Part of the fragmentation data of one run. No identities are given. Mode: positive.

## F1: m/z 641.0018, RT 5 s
strong (>30%): 288.015 465.945 541.008 602.022 603.019
medium (5-30%): 383.339 393.978 481.514 602.089 622.027

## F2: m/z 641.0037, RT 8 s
strong (>30%): 602.017
medium (5-30%): 353.963 373.911 387.820 501.996 518.009 556.371 565.596 582.020 622.025

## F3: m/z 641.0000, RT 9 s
strong (>30%): 602.018
medium (5-30%): 147.952 329.003 413.901 415.967 517.993 561.998 597.947 603.023 639.170

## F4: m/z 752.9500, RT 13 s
strong (>30%): 129.053 622.026 705.981 729.930
medium (5-30%): 520.005 540.015 592.534 602.020 706.981 711.923

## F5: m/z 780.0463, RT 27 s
strong (>30%): 159.028
medium (5-30%): 156.984 157.048 159.065 160.029 174.990 193.003 644.001 677.982 777.987

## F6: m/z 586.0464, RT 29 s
strong (>30%): 558.019
medium (5-30%): 138.978 229.952 321.980 328.941 330.965 413.970 444.437 475.995 586.044

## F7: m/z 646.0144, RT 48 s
strong (>30%): 644.009
medium (5-30%): 170.017 252.936 321.210 399.309 473.166 496.967 530.928 554.408 624.016

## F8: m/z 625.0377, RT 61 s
strong (>30%): 622.028 623.031
medium (5-30%): 477.987 540.005 558.016
weak (<5%): 393.969 413.976 455.986 475.992 541.007

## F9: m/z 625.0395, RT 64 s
strong (>30%): 622.028 623.031
medium (5-30%): 477.989 540.005
weak (<5%): 393.970 413.976 455.986 475.992 541.009 558.016

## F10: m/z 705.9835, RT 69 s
strong (>30%): 602.021 644.008 705.980
medium (5-30%): 164.986 576.662 579.966 582.017 622.027 677.983 685.969

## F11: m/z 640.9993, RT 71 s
strong (>30%): 602.019
medium (5-30%): 99.997 288.987 375.447 390.794 458.865 540.008 562.007 603.015 623.981

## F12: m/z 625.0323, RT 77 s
strong (>30%): 622.028 623.030
medium (5-30%): 477.989 540.005 558.015
weak (<5%): 393.970 475.993 541.008

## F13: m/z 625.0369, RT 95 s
strong (>30%): 622.028 623.031
medium (5-30%): 477.988 540.005
weak (<5%): 393.971 475.991 541.007 558.014

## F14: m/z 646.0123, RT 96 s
strong (>30%): 644.009
medium (5-30%): 294.059 298.934 396.490 453.388 507.007 517.916 582.794 588.109 622.021

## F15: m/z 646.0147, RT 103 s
strong (>30%): 644.007
medium (5-30%): 175.033 286.936 287.067 483.042 522.005 566.352 615.113 622.028 646.009

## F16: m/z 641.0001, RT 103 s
strong (>30%): 602.021
medium (5-30%): 146.002 228.970 287.944 517.996 519.406 571.750 582.019 603.020 640.993

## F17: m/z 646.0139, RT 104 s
strong (>30%): 644.007
medium (5-30%): 210.961 388.020 418.712 456.874 501.791 547.301 554.099 572.263 602.030

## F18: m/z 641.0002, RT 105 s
strong (>30%): 393.988 405.259 487.145 518.018 582.010 583.014 586.876 602.021 603.015 637.971

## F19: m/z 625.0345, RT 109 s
strong (>30%): 622.028 623.031
medium (5-30%): 477.987 540.005 541.007 558.015
weak (<5%): 331.953 393.969 455.986 475.992

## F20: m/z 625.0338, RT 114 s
strong (>30%): 622.028 623.031
medium (5-30%): 477.987 540.005
weak (<5%): 393.969 455.986 475.994 541.006 558.013

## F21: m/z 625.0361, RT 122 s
strong (>30%): 622.028 623.031
medium (5-30%): 477.988 540.004 558.015
weak (<5%): 331.953 393.969 455.986 475.993 541.007

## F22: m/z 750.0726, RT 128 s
strong (>30%): 129.053 705.975 729.927
medium (5-30%): 287.071 306.962 540.005 582.012 602.015 622.027 711.924

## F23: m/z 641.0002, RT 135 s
strong (>30%): 582.019 602.021
medium (5-30%): 186.966 288.930 433.077 510.469 538.009 603.027 622.023 637.970

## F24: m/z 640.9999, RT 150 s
strong (>30%): 602.020
medium (5-30%): 97.989 194.947 248.980 386.831 438.476 501.992 582.021 603.006 637.977

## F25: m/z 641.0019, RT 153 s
strong (>30%): 602.020
medium (5-30%): 149.954 166.015 251.024 390.024 518.012 540.002 542.007 582.016 603.024

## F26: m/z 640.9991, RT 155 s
strong (>30%): 602.020
medium (5-30%): 123.995 327.224 423.416 427.402 455.984 582.018 603.022 617.967 640.996

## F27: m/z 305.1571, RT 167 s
strong (>30%): 305.156
medium (5-30%): 95.086 119.131 121.114 122.978 140.089 164.033 166.874 192.871 210.924

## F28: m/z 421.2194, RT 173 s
strong (>30%): 403.206 421.217
medium (5-30%): 98.962 101.943 136.089 156.078 169.139 317.164 342.827 404.211

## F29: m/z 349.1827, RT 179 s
strong (>30%): 349.184
medium (5-30%): 129.102 148.967 158.081 195.011 198.920 211.059 232.064 297.992 322.901

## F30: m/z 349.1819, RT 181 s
strong (>30%): 349.184
medium (5-30%): 120.090 141.060 148.078 157.080 170.071 173.129 201.119 238.962 311.037

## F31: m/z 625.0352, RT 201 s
strong (>30%): 622.029 623.031
medium (5-30%): 477.987 540.004 558.016
weak (<5%): 393.970 413.976 455.986 475.991 541.008

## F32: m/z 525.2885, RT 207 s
strong (>30%): 525.284
medium (5-30%): 97.993 100.076 256.121 288.136 290.114 362.808 394.991 438.909 451.143

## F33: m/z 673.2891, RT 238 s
strong (>30%): 343.164 344.172 345.174 673.287
medium (5-30%): 270.168 396.225 469.254 548.205 549.214 602.016

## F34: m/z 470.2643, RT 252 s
strong (>30%): 345.179 470.262
medium (5-30%): 126.091 166.086 180.099 272.149 285.157 303.172 344.174 346.183

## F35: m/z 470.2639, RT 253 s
strong (>30%): 345.181 470.264
medium (5-30%): 124.078 126.096 166.087 180.102 271.140 303.169 344.169 346.181

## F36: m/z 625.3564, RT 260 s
strong (>30%): 622.029 623.031
medium (5-30%): 477.988 540.005
weak (<5%): 393.969 468.249 475.992 541.006 558.017

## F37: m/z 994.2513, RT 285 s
strong (>30%): 373.234 374.239 644.008
medium (5-30%): 375.240 582.396 622.025 645.008 696.784 747.011 756.797

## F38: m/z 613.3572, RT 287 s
strong (>30%): 180.102
medium (5-30%): 181.105 305.183
weak (<5%): 182.108 248.849 317.660

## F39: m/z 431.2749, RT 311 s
strong (>30%): 431.274
medium (5-30%): 103.009 147.120 159.120 161.128 197.059 254.922 313.210 355.263 373.264

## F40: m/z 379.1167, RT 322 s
strong (>30%): 165.019
medium (5-30%): 135.048 147.083 183.027 273.076 285.073 295.189 313.205 331.216 373.960

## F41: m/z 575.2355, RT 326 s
strong (>30%): 330.097 450.152
medium (5-30%): 304.118 331.099 451.157 452.160 455.183 575.235
weak (<5%): 332.115 572.019

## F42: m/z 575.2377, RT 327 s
strong (>30%): 330.096 450.155 451.156
medium (5-30%): 202.084 304.115 331.100 371.447 431.246 452.161 455.175

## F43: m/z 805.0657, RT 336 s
strong (>30%): 357.278 413.264 415.281 449.256
medium (5-30%): 358.284 414.269 416.283 431.243 433.277 450.259

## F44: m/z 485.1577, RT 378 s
strong (>30%): 165.018 177.018 271.060 297.076 379.120
medium (5-30%): 178.022 195.028 253.048 285.080 391.115

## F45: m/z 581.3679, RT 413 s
strong (>30%): 581.364
medium (5-30%): 107.967 120.947 207.899 256.121 268.921 376.819 378.980 511.664 565.960

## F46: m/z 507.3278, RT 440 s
strong (>30%): 507.327
medium (5-30%): 157.050 186.907 421.218
weak (<5%): 140.973 171.064 305.820 336.051 381.183 422.223

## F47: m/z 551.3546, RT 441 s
strong (>30%): 551.353
medium (5-30%): 97.993 171.003 172.093 191.017 334.951 338.080 483.222 489.285 490.165

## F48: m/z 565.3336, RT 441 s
strong (>30%): 565.334
medium (5-30%): 132.995 154.883 195.139 233.126 340.112 362.021 398.270 467.208 562.409

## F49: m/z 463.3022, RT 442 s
strong (>30%): 463.301
medium (5-30%): 168.950 172.097 185.120 189.016 204.895 229.079 232.074 330.028 357.232

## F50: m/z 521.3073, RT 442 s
strong (>30%): 521.307
medium (5-30%): 92.949 151.040 201.023 362.838 362.929 406.116 435.140 463.287 519.322

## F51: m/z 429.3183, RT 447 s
strong (>30%): 429.317
medium (5-30%): 115.058 128.959 133.100 147.114 163.120 244.953 285.228 299.197 345.095

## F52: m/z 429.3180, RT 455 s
strong (>30%): 429.316
medium (5-30%): 141.001 165.091 190.978 198.996 200.069 271.179 311.293 313.148 371.168

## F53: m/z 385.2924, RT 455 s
strong (>30%): 385.292
medium (5-30%): 83.049 130.090 136.027 201.006 215.145 224.868 251.083 261.201 366.353

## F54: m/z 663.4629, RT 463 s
strong (>30%): 663.462
medium (5-30%): 95.086 133.089 134.095 171.071 289.069 390.782 453.126 458.679 537.136

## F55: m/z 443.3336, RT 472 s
strong (>30%): 443.333
medium (5-30%): 95.086 105.074 172.105 203.148 215.084 226.953 255.208 347.081 369.148

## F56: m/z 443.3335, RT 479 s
strong (>30%): 443.331
medium (5-30%): 101.951 105.072 125.020 144.995 215.143 244.987 245.940 257.228 357.138

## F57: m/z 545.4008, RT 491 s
strong (>30%): 545.400
medium (5-30%): 118.972 121.063 128.066 161.017 253.110 306.158 362.876 431.229 461.984

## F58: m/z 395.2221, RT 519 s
strong (>30%): 131.002 157.015 158.995 170.998 173.012 174.993 181.054 185.012 189.010 331.178

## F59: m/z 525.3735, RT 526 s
strong (>30%): 525.375
medium (5-30%): 80.952 138.014 163.001 186.011 187.064 253.993 358.184 522.600 523.587

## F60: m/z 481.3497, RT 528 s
strong (>30%): 481.351
medium (5-30%): 112.073 119.064 172.941 184.884 187.113 240.089 295.148 349.812 407.825

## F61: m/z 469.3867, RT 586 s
strong (>30%): 469.384
medium (5-30%): 126.970 156.142 156.956 182.049 189.005 257.114 268.120 301.928 413.295

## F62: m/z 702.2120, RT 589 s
strong (>30%): 149.044 223.064 285.013 299.060 355.068 359.029
medium (5-30%): 356.071 357.069 371.097 429.086

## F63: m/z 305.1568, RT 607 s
strong (>30%): 305.157
medium (5-30%): 80.948 91.055 97.064 128.965 204.112 250.070 261.108 290.131 303.142

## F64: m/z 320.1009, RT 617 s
strong (>30%): 176.144 252.116 253.118 254.113
medium (5-30%): 101.065 137.139 146.099 159.075 177.150 288.200

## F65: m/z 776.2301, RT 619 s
strong (>30%): 223.065 285.009 299.062 355.070 359.027 371.102
medium (5-30%): 297.081 356.072 357.067 429.089

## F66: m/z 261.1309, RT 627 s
strong (>30%): 261.131
medium (5-30%): 97.067 132.084 133.082 160.087 175.101 201.109 211.889 216.170 259.116

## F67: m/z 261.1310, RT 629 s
strong (>30%): 261.131
medium (5-30%): 121.070 123.095 124.094 147.096 174.087 178.945 195.962 197.990 202.865

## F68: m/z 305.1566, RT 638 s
strong (>30%): 305.158
medium (5-30%): 110.101 116.986 124.083 136.092 164.109 171.118 190.141 289.123 303.140

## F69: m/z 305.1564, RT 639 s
strong (>30%): 305.156
medium (5-30%): 136.942 141.067 162.947 180.947 203.974 210.891 220.985 266.126 303.142

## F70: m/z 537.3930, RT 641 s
strong (>30%): 537.393
medium (5-30%): 105.076 267.264 282.274 330.078 369.240 441.157 508.270 520.045 535.370

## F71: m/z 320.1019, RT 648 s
strong (>30%): 176.144 252.116 254.114
medium (5-30%): 87.980 198.990 201.127 212.085 237.974 253.117 278.109

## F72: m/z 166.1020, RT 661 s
strong (>30%): 107.063 124.089
medium (5-30%): 83.062 95.064 106.068 108.073 109.078 123.088 125.088 148.089

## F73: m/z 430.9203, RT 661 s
strong (>30%): 90.979 158.966 226.955
medium (5-30%): 156.025 184.899 227.033 270.061 429.252 429.298 429.325

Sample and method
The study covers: Homo sapiens, Rattus norvegicus
Acquired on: maXis
Preparation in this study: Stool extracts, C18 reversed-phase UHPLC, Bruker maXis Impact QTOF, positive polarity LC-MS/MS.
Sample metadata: material: stool; method: C18 RP-UHPLC, positive mode, Bruker maXis Impact
Dataset: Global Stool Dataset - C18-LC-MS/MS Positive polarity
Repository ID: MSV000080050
